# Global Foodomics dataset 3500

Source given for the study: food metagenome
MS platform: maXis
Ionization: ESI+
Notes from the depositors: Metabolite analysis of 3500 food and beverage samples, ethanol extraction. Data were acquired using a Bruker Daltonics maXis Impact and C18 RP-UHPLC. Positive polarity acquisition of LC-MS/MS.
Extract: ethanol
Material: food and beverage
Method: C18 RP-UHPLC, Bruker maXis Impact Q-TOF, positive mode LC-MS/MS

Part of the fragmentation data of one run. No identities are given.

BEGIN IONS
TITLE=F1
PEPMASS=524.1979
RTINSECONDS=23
119.0490 5
123.0440 9
124.0472 1
127.0398 1
136.0763 71
137.0792 7
145.0501 1
147.0442 10
148.0483 1
165.0553 88
166.0590 11
182.0820 100
183.0847 12
END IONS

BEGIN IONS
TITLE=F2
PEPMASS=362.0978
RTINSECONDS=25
85.0298 23
97.0301 28
127.0397 54
145.0500 45
155.0303 9
158.9972 10
163.0611 12
177.0074 11
182.0815 11
185.0423 30
189.0061 12
191.0403 18
200.0466 14
201.0086 11
203.0531 100
219.0181 17
261.0284 15
279.0412 15
END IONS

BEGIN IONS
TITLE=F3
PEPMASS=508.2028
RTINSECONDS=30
103.0550 2
120.0814 92
121.0847 8
131.0493 3
149.0612 6
166.0870 100
167.0906 12
168.0939 1
END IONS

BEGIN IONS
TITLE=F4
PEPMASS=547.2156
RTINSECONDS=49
132.0811 2
144.0826 2
146.0609 11
147.0639 1
159.0925 3
188.0718 100
189.0749 15
190.0775 1
205.0977 27
206.1013 4
END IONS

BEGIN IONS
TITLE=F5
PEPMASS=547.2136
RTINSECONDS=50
132.0793 1
144.0803 2
146.0610 9
159.0927 4
188.0712 100
189.0740 13
205.0982 27
206.1001 4
END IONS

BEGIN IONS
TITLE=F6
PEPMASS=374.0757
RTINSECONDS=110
117.0354 6
127.0391 15
135.0436 15
145.0289 10
163.0401 100
164.0424 19
185.0177 3
215.0537 5
255.0203 3
END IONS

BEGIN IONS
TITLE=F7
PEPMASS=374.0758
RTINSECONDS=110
107.0514 4
117.0359 4
127.0395 15
135.0448 16
145.0280 8
163.0392 100
164.0437 12
189.0100 3
215.0518 4
231.0179 3
273.0300 4
END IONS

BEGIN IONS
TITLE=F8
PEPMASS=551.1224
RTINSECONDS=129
135.0446 5
163.0400 100
164.0440 6
231.0169 8
374.0760 6
393.0459 6
411.0576 11
429.0756 18
END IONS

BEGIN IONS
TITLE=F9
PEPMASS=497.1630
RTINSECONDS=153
317.0881 11
365.1194 5
497.1639 100
END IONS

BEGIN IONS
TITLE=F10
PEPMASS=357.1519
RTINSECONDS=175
117.0337 5
135.0444 12
145.0295 17
163.0112 4
163.0392 100
164.0430 15
357.1525 20
END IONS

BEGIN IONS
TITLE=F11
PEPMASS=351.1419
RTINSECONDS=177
117.0338 9
135.0446 29
145.0307 13
159.1019 10
163.0402 100
203.0542 6
END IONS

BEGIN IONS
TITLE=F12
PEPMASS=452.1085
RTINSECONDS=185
127.0392 28
149.0222 41
182.9969 6
185.0430 14
201.0074 10
227.0470 5
267.0871 8
269.0675 10
311.0724 28
312.0739 8
329.0846 100
330.0900 14
333.1455 8
353.0811 10
369.0524 6
393.1154 42
394.1230 6
395.0950 50
END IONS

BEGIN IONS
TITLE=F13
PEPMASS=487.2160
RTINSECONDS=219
86.0983 4
335.0928 16
403.1574 21
485.2005 19
487.2148 100
END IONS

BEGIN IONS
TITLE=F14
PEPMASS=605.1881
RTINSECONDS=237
131.0480 9
133.0648 12
137.0624 4
143.0600 4
145.0601 5
151.0385 28
152.0440 4
153.0541 4
161.0601 100
162.0637 11
163.0678 4
165.0545 7
179.0543 4
187.0733 5
195.0662 12
205.0907 4
219.1040 9
293.1742 13
END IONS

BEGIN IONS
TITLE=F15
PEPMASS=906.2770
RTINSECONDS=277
121.0294 34
122.0348 3
162.0213 3
179.0498 10
199.0784 2
233.0599 4
234.0639 2
291.1023 26
292.1059 6
305.1213 2
308.0918 20
309.0941 3
323.1286 100
324.1315 19
325.1320 3
461.1595 70
462.1638 21
463.1687 4
END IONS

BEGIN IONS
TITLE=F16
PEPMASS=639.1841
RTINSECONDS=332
121.0301 9
157.0659 6
291.1026 5
293.1117 6
323.1276 11
324.1306 8
325.1421 4
383.2418 4
639.1850 100
END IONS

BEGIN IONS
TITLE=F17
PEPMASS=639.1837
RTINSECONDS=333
121.0288 9
157.0666 12
293.1100 3
323.1261 6
324.1314 7
325.1342 7
383.2471 4
501.1570 4
639.1832 100
END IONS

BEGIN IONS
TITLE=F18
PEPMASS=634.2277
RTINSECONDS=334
121.0286 59
122.0319 7
137.0591 6
157.0658 3
185.0611 3
217.0877 4
231.0834 3
263.1077 8
291.1017 50
292.1058 13
293.1087 4
308.1010 3
323.1280 100
324.1337 25
325.1396 4
341.1384 9
461.1625 10
462.1572 3
END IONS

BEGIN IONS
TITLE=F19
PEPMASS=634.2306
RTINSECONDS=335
121.0296 53
122.0321 5
133.0839 3
151.0390 2
189.0942 2
199.0761 4
217.0891 2
260.0864 3
263.1102 10
279.1000 2
291.1035 45
292.1063 10
323.1285 100
324.1337 23
325.1318 3
341.1348 6
461.1617 9
462.1658 4
END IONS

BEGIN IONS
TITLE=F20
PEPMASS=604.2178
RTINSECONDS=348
103.0525 5
121.0291 100
122.0357 4
131.0503 53
133.0658 9
146.0748 4
147.0422 7
149.0579 13
161.0603 56
163.0762 27
185.0566 7
261.0894 7
265.1173 5
287.0945 10
293.1169 24
471.1523 5
END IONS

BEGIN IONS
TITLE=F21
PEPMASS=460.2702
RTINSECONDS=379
119.0860 45
121.0292 17
133.0657 7
135.0809 25
137.0607 62
161.0605 28
199.0769 22
203.0854 7
231.0808 19
232.0867 8
248.0840 10
259.0767 31
260.0837 23
263.1068 20
276.0781 19
291.1022 100
292.1076 26
323.1289 21
END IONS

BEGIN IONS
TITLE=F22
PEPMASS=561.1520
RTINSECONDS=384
107.0499 54
121.0285 15
131.0502 33
132.0525 5
169.0669 17
170.0682 4
217.1044 4
220.0897 4
221.0988 4
235.1123 17
236.1161 6
245.0963 8
248.0880 5
263.1076 100
264.1098 25
265.1116 5
285.0898 19
423.1256 10
END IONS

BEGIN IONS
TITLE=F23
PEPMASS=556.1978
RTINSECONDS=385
107.0501 44
108.0581 3
121.0294 10
131.0495 31
145.0635 3
157.0653 3
169.0659 12
170.0696 2
220.0896 3
235.0734 3
235.1134 17
236.1183 3
245.0957 8
248.0869 3
263.1075 100
264.1105 24
285.0944 3
401.1395 7
END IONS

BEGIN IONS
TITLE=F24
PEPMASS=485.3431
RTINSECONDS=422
179.0856 43
191.0863 41
203.0869 56
205.1025 67
215.0872 87
216.0929 62
217.1020 75
228.0940 47
229.1025 100
231.1167 55
233.0961 69
241.1015 84
242.1072 56
243.1183 56
245.0994 48
255.1155 53
259.1116 62
485.3416 63
END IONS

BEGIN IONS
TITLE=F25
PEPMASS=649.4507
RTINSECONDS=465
184.0732 12
337.1115 5
649.4514 100
END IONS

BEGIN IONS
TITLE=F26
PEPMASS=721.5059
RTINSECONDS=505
133.0868 2
184.0724 24
365.1077 7
577.5225 8
578.5118 3
721.5078 100
END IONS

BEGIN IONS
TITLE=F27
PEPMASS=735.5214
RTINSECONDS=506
184.0746 8
365.1122 5
599.5043 9
732.4277 3
735.5227 100
END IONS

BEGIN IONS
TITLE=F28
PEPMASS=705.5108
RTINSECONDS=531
184.0725 13
365.1098 8
705.5146 100
END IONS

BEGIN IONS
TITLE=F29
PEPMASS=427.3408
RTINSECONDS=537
203.0532 5
424.4907 13
427.3407 100
END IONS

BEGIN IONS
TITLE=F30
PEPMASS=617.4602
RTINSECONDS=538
331.9536 2
351.9616 2
353.9497 2
365.1103 2
373.9695 2
393.9713 4
395.9699 1
413.9787 7
415.9742 4
455.9880 8
457.9812 2
475.9926 9
477.9884 12
494.0032 1
540.0064 39
541.0064 1
558.0153 14
617.4620 100
END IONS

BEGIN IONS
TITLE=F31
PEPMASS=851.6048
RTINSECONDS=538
283.0193 8
365.1075 2
573.4860 3
574.4849 4
851.6072 100
END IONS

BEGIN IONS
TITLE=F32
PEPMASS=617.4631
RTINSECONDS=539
204.9736 4
289.9439 7
291.9356 6
331.9523 9
333.9535 4
351.9625 7
373.9683 5
393.9694 17
411.9842 4
413.9784 12
415.9723 16
455.9894 18
475.9939 18
477.9898 34
540.0060 92
541.0140 4
558.0146 31
617.4607 100
END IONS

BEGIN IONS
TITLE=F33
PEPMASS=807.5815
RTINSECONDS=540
184.0747 20
365.0988 2
807.5797 100
END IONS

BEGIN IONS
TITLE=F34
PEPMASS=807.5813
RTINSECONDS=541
184.0748 26
207.9996 3
365.1097 2
807.5814 100
END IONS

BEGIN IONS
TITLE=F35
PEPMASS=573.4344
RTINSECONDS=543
573.4366 100
END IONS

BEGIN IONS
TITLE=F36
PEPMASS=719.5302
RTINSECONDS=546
575.5026 2
576.5070 2
577.5156 6
578.5210 2
719.5280 100
END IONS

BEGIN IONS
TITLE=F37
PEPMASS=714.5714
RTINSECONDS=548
164.0085 44
169.1987 72
184.0760 28
213.2211 36
301.2784 38
365.1076 32
550.4883 24
575.5018 100
576.5036 53
577.5165 100
END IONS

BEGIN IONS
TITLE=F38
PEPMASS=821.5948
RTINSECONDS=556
184.0720 1
365.1060 2
577.5222 1
760.4857 1
821.5959 100
END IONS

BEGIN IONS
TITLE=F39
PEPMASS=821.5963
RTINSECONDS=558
184.0735 5
305.9815 5
339.2902 2
365.0917 2
576.5058 2
577.5160 2
760.4449 2
760.4885 8
761.4816 3
821.5951 100
END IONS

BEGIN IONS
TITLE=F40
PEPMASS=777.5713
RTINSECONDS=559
146.9819 1
184.0743 7
573.4846 1
595.4715 1
597.4865 1
598.4927 1
719.4680 1
721.4717 1
777.5693 100
END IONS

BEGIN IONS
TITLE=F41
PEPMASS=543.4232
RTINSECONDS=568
528.4730 2
543.4230 100
END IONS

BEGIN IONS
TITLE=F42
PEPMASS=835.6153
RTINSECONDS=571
134.0903 1
184.0750 3
573.4891 1
575.5043 1
601.5147 4
602.5238 1
802.4078 1
820.4104 1
835.6113 100
END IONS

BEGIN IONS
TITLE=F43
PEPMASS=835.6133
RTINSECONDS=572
146.9790 1
184.0757 3
214.2259 1
365.1143 1
573.4807 1
601.5226 3
602.5192 1
603.5172 1
802.4094 1
835.6126 100
END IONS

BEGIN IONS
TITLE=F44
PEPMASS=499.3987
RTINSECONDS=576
189.0041 3
289.1637 4
333.1918 6
335.2593 4
496.5663 8
499.3982 100
END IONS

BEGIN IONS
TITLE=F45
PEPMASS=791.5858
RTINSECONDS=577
184.0742 11
196.0696 1
601.5055 1
651.5388 1
653.5453 2
654.5643 1
788.5129 2
791.5856 100
END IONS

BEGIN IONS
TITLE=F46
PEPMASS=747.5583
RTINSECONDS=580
95.0872 2
109.1027 1
149.1331 1
184.0739 2
264.2432 2
265.2550 2
306.2794 2
338.2758 2
339.2845 1
361.2763 2
387.2872 1
601.5222 5
602.5210 13
603.4429 1
603.5282 52
604.5328 13
605.5372 3
747.5603 100
END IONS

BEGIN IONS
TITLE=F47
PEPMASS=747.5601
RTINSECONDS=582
95.0865 2
123.1183 2
135.1158 2
263.2362 3
265.2522 2
306.2783 2
309.2997 2
341.2964 1
361.2743 4
387.2860 2
601.5213 6
602.4493 2
602.5237 23
603.5277 73
604.5333 21
605.5396 3
709.3812 2
747.5596 100
END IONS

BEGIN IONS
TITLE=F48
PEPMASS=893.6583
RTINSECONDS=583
760.4783 1
893.6539 100
END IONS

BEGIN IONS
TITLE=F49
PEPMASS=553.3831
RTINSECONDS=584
333.1941 5
550.6301 26
551.6292 14
553.3820 100
END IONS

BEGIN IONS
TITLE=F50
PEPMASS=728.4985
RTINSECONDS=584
117.0934 5
184.0440 5
184.0739 53
185.0773 5
280.2691 5
337.1092 4
361.2792 5
447.2910 5
552.5176 6
575.5013 6
629.4680 4
728.4977 100
END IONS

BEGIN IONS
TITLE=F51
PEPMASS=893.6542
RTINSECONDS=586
365.1073 7
893.6557 100
END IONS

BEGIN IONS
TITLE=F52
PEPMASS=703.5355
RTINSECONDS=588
184.0736 16
203.0535 2
339.2888 3
365.1069 2
451.3771 1
703.5328 100
END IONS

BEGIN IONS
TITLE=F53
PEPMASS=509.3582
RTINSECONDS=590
289.1594 5
505.3335 5
507.3357 5
509.3574 100
END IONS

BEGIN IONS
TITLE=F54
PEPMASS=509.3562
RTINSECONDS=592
133.0880 6
289.1579 5
509.3548 100
END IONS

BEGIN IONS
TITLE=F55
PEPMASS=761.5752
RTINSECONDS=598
120.9675 2
164.0078 6
184.0742 66
185.0768 4
186.0766 1
365.1087 2
575.5082 5
576.5070 1
601.5178 3
623.5068 5
624.5149 2
625.5200 2
721.4796 3
758.0192 7
758.5295 7
759.0289 3
759.5726 3
761.5754 100
END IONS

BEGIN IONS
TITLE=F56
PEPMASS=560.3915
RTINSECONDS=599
365.0992 5
560.3884 100
END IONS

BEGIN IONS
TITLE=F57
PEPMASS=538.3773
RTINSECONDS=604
203.0521 7
282.2768 10
538.3770 100
END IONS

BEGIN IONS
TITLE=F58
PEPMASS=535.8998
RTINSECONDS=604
203.0546 48
282.2807 61
365.1039 100
366.1055 29
533.2809 23
END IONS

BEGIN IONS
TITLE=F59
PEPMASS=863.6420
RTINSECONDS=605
184.0722 1
263.2348 1
264.2680 2
283.0200 12
284.0238 3
285.0221 4
365.1054 3
490.1501 1
520.5131 2
575.4974 2
576.5110 4
577.5089 2
578.5169 2
601.5161 7
602.5297 2
859.5311 2
860.5195 3
863.6434 100
END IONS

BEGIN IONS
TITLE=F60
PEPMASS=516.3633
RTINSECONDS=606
514.5363 7
516.3652 100
END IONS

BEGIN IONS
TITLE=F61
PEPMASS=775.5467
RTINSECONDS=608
117.0917 7
157.1009 5
184.0734 100
185.0631 4
233.1779 5
261.2261 8
313.2056 4
331.2116 5
335.2603 17
336.2636 8
365.1046 7
387.2444 5
447.2945 7
505.3340 6
563.3833 6
577.5210 11
621.4203 5
737.5068 4
END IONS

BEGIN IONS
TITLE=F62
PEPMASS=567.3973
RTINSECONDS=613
282.2774 9
299.3163 6
310.3181 10
365.1097 6
563.3755 8
567.3979 100
END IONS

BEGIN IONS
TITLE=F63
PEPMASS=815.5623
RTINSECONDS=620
117.0886 5
118.0877 2
157.1067 4
175.1358 3
184.0731 6
186.1245 3
199.2037 3
365.1138 4
447.2940 4
505.3405 4
535.2853 2
563.3759 3
601.5219 3
679.4631 4
737.5135 3
813.5067 5
813.5998 3
815.5610 100
END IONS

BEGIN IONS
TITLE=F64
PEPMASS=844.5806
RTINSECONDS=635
175.1334 3
186.1219 3
365.1075 11
679.4533 4
737.4982 5
795.5499 3
844.5797 100
END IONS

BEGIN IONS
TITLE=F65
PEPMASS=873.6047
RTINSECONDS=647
117.0949 3
175.1305 4
233.1743 5
291.2159 3
365.1075 14
366.1023 4
389.2502 6
563.3766 3
575.4885 4
601.5304 3
621.4134 3
679.4537 5
737.4922 3
873.6022 100
END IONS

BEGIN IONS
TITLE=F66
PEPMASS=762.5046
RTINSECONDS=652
120.9671 23
164.0082 72
182.0185 5
184.0739 13
341.3068 5
365.1079 12
439.2229 5
577.5313 6
599.5052 38
600.5071 13
621.4880 50
622.4885 21
623.4903 8
627.5359 11
639.4910 5
719.4633 30
720.4637 13
762.5020 100
END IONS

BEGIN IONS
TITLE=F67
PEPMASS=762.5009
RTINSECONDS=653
120.9666 20
145.9992 5
164.0091 59
182.0196 5
184.0730 6
365.1056 7
439.2193 6
577.5248 6
599.5070 31
600.5072 16
601.5154 4
621.4881 51
622.4863 19
623.4962 5
627.5299 8
719.4639 30
720.4647 15
762.5012 100
END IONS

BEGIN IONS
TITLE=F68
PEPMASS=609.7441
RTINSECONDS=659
203.0557 5
365.1065 7
389.2481 3
438.7901 3
447.2948 3
609.7448 100
END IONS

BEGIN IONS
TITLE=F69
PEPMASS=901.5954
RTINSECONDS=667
87.0455 4
117.0929 4
157.1277 3
203.1259 3
359.2014 3
417.2459 4
475.2842 6
534.3336 3
591.3717 4
649.4162 5
707.4481 5
762.4956 5
765.4913 3
899.1202 4
899.6143 3
901.5978 100
END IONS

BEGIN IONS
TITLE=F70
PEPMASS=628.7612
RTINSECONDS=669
365.1069 6
505.3323 10
628.7605 100
END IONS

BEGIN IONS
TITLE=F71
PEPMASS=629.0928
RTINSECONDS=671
117.0934 3
365.1058 3
380.2511 3
380.7452 3
438.2950 3
447.2978 5
467.3073 5
505.3367 4
585.5178 3
621.4183 4
629.0933 100
END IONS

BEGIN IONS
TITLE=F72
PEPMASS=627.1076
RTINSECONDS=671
331.2102 19
380.2566 16
389.2487 27
409.2788 18
409.7658 16
438.2919 21
505.3372 18
624.0364 100
625.0446 19
625.3161 16
END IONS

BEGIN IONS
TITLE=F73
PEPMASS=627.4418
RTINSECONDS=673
157.1144 21
380.2511 25
389.2509 27
447.2941 17
505.3315 29
563.3740 22
624.0307 100
624.4117 20
END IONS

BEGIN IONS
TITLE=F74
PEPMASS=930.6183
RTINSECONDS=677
99.0820 9
164.0108 7
200.1254 3
365.1075 7
533.3325 6
591.3667 4
603.5388 4
679.4661 4
707.4637 4
762.5042 40
763.5059 18
764.5115 6
765.4978 5
766.5397 17
767.5395 5
823.5361 3
881.5775 4
930.6168 100
END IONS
